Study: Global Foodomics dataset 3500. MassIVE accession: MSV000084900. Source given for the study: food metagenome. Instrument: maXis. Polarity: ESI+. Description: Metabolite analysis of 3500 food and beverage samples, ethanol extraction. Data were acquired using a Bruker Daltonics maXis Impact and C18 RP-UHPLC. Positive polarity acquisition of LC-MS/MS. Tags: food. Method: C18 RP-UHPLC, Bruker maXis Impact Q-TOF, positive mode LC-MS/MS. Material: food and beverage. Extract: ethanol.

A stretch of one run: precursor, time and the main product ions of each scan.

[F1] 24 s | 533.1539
# Vs, 70-100%
200.0443 / 281.0708
# S, 30-70%
191.0389
# M, 10-30%
127.0378 / 145.0493 / 182.0343 / 209.0512 / 261.0306 / 272.0653 / 279.0366 / 291.0395 / 362.0991 / 399.0788
# W, 0-10%
146.0240 / 155.0286 / 164.0328 / 170.0351 / 218.0545 / 219.0168 / 249.0287 / 263.0597 / 282.0748 / 297.0512 / 321.0506 / 351.0608 / 381.0752 / 400.0849 / 441.0911

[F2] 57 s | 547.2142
# Vs, 70-100%
188.0705
# M, 10-30%
146.0612 / 189.0738 / 205.0970
# W, 0-10%
206.0989

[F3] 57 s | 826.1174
# Vs, 70-100%
622.0291
# M, 10-30%
188.0715 / 205.0973 / 623.0314
# W, 0-10%
189.0748 / 203.0532 / 206.1010 / 624.0392

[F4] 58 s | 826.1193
# Vs, 70-100%
622.0289
# M, 10-30%
188.0707 / 205.0979 / 623.0345
# W, 0-10%
189.0753 / 203.0518 / 624.0379

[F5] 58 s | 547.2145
# Vs, 70-100%
188.0702
# M, 10-30%
189.0747 / 205.0954
# W, 0-10%
132.0814 / 146.0603 / 159.0932 / 188.0255 / 206.0975

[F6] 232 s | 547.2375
# Vs, 70-100%
547.2374
# W, 0-10%
269.1767 / 415.1903 / 545.2178

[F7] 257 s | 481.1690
# Vs, 70-100%
481.1661
# M, 10-30%
135.1169
# W, 0-10%
97.0278 / 219.0188 / 341.0962 / 349.1257 / 371.1460 / 389.1443

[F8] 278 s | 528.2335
# Vs, 70-100%
317.0859 / 365.1072
# S, 30-70%
137.1303 / 179.1422 / 237.1458 / 335.0929
# M, 10-30%
87.0458 / 115.0431 / 133.0504 / 161.1322 / 180.1456 / 185.0448 / 197.1515 / 267.0414 / 318.0862 / 366.1074 / 399.1995

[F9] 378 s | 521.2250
# Vs, 70-100%
359.1715 / 440.1980
# S, 30-70%
191.0382 / 263.0613 / 278.1469 / 359.6719 / 440.7013
# M, 10-30%
147.0313 / 156.0348 / 254.0531 / 311.0662 / 360.1731 / 441.1982 / 521.2244
# W, 0-10%
149.0112 / 155.0330 / 182.0366 / 228.0611 / 233.0436 / 242.0518 / 272.0664 / 279.0337 / 294.0548 / 300.0780 / 337.2073 / 344.0838 / 361.1764 / 431.1911

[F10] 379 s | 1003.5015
# Vs, 70-100%
163.0599 / 263.2375
# S, 30-70%
245.2261 / 337.2734 / 355.2852
# M, 10-30%
145.0493 / 264.2406 / 325.1125
# W, 0-10%
85.0306 / 91.0394 / 127.0394 / 141.1271 / 147.1181 / 164.0653 / 179.1802 / 246.2304 / 265.2465 / 281.2487 / 326.1169 / 338.2783 / 356.2903

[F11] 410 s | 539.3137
# Vs, 70-100%
483.2485
# S, 30-70%
104.1074
# M, 10-30%
146.9817 / 337.2741 / 473.1977 / 484.2526 / 502.3291 / 539.3126
# W, 0-10%
86.0966 / 184.0730 / 240.0987 / 337.2041 / 338.2767 / 474.2001 / 499.2133 / 502.2632 / 503.3318 / 509.7788 / 510.2778

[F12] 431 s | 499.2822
# Vs, 70-100%
184.0739
# S, 30-70%
236.1499 / 459.2498
# M, 10-30%
104.1079 / 339.2891 / 460.2545 / 473.1942 / 475.2134 / 496.3395 / 497.3446
# W, 0-10%
124.9998 / 145.9995 / 176.9922 / 185.0764 / 195.0010 / 228.9746 / 237.1519 / 313.2723 / 340.2901 / 379.2780 / 419.1890 / 441.2318 / 455.1823 / 457.2081 / 459.1840 / 476.2050 / 478.3252 / 480.3708

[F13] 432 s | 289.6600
# Vs, 70-100%
184.0745 / 256.0027
# S, 30-70%
104.1068 / 214.9396
# M, 10-30%
112.9913 / 125.0015 / 131.0023 / 136.9313 / 149.0116 / 170.9144 / 180.9575 / 181.0271 / 188.9253 / 196.9287 / 216.9762 / 228.9792 / 237.9946 / 240.0990 / 270.9642 / 274.0157
# W, 0-10%
81.0708 / 135.1162 / 154.9421 / 210.9652 / 232.9596 / 240.0135 / 246.9889 / 257.0043

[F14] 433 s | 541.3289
# Vs, 70-100%
485.2641
# S, 30-70%
104.1074
# M, 10-30%
146.9818 / 339.2896 / 486.2667 / 504.3455 / 541.3303
# W, 0-10%
86.0972 / 105.1110 / 184.0737 / 240.0998 / 339.2232 / 340.2926 / 441.2408 / 475.2136 / 504.2782 / 505.3498 / 511.7932 / 512.2941

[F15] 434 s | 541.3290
# Vs, 70-100%
485.2639
# S, 30-70%
104.1075
# M, 10-30%
146.9814 / 339.2892 / 486.2681 / 504.3471 / 541.3289
# W, 0-10%
86.0968 / 105.1093 / 184.0729 / 240.0990 / 339.2218 / 340.2928 / 475.2176 / 504.2747 / 505.3485 / 511.7940 / 512.2917

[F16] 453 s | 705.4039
# Vs, 70-100%
184.0738 / 705.4030
# W, 0-10%
185.0779 / 361.1898 / 543.3547 / 544.3564

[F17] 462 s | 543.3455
# Vs, 70-100%
487.2796
# S, 30-70%
104.1071
# M, 10-30%
146.9824 / 341.3042 / 488.2831 / 506.3634
# W, 0-10%
86.0984 / 105.1096 / 184.0725 / 212.0542 / 240.0975 / 282.2810 / 300.2951 / 342.3028 / 373.1959 / 447.2859 / 489.2704 / 506.2898 / 507.3614 / 540.5515 / 541.3395 / 543.3528

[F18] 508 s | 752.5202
# Vs, 70-100%
184.0738
# S, 30-70%
146.9823 / 547.4736 / 569.4578 / 693.4485 / 752.5189
# M, 10-30%
570.4604 / 694.4306
# W, 0-10%
237.2218 / 548.4720 / 550.5045

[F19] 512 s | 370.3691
# Vs, 70-100%
311.2937
# M, 10-30%
312.2988 / 370.3701
# W, 0-10%
105.0747 / 311.2223 / 313.3039 / 339.2184

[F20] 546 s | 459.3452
# Vs, 70-100%
459.3442
# S, 30-70%
191.0820
# M, 10-30%
173.0722
# W, 0-10%
156.0689 / 192.0849 / 457.3373

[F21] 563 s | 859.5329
# Vs, 70-100%
283.0189
# S, 30-70%
184.0741
# M, 10-30%
577.5179 / 601.5190 / 603.5342 / 859.5298
# W, 0-10%
265.0061 / 265.2561 / 284.0226 / 285.0271 / 301.0320 / 339.2890 / 575.5010 / 578.5257 / 579.5306 / 599.5058 / 600.5012 / 602.5265 / 604.5359 / 856.6763 / 857.5154 / 857.6816

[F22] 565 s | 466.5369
# Vs, 70-100%
466.5348
# W, 0-10%
184.0726 / 464.5164

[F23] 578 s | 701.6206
# Vs, 70-100%
184.0735
# M, 10-30%
384.3279 / 401.3533
# W, 0-10%
124.9998 / 185.0760 / 385.3303 / 402.3560 / 665.5970 / 666.6026 / 699.4771

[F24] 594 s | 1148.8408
# Vs, 70-100%
184.0733 / 780.5499
# S, 30-70%
758.5690 / 781.5555
# M, 10-30%
721.4742 / 759.5721
# W, 0-10%
146.9817 / 185.0768 / 575.5045 / 597.4845 / 598.4894 / 722.4818 / 760.5753 / 782.5591

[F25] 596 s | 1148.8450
# Vs, 70-100%
184.0733 / 780.5511
# S, 30-70%
758.5687
# M, 10-30%
597.4835 / 721.4803 / 759.5739 / 781.5552
# W, 0-10%
86.0974 / 146.9825 / 185.0773 / 575.5049 / 598.4878 / 722.4824 / 723.4899 / 760.5801 / 782.5643

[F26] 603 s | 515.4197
# Vs, 70-100%
191.0816
# S, 30-70%
175.0863 / 176.0699 / 513.4069
# M, 10-30%
173.0702 / 192.0860 / 193.0974 / 515.4189
# W, 0-10%
146.0590 / 148.0388 / 148.0769 / 149.0713 / 155.0597 / 156.0669 / 162.0546 / 163.0849 / 164.0724 / 174.0770 / 175.0423 / 177.0738 / 194.0995 / 262.2521 / 497.4072 / 498.4149

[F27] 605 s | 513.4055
# Vs, 70-100%
191.0812
# S, 30-70%
513.4048
# M, 10-30%
173.0713 / 175.0872 / 176.0731 / 192.0849 / 193.0975
# W, 0-10%
145.0766 / 146.0579 / 148.0367 / 155.0590 / 156.0656 / 158.0603 / 162.0553 / 164.0721 / 172.0620 / 174.0778 / 177.0735 / 497.4079

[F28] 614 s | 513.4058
# Vs, 70-100%
191.0814
# S, 30-70%
513.4066
# M, 10-30%
155.0597 / 173.0712
# W, 0-10%
146.0596 / 148.0404 / 149.0721 / 156.0665 / 162.0545 / 174.0749 / 175.0862 / 176.0734 / 192.0828 / 193.0875 / 510.5634

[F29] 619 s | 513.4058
# Vs, 70-100%
191.0819
# S, 30-70%
513.4034
# M, 10-30%
173.0712 / 192.0858
# W, 0-10%
145.0762 / 148.0382 / 149.0727 / 155.0609 / 156.0660 / 162.0540 / 163.0859 / 174.0749 / 175.0834 / 176.0709

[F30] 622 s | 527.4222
# Vs, 70-100%
191.0828
# S, 30-70%
527.4206
# M, 10-30%
173.0710 / 175.0855 / 176.0717 / 192.0848
# W, 0-10%
145.0754 / 146.0595 / 155.0610 / 156.0689 / 162.0516 / 163.0632 / 164.0711 / 174.0766 / 193.0961 / 207.0778 / 511.4257 / 524.5740
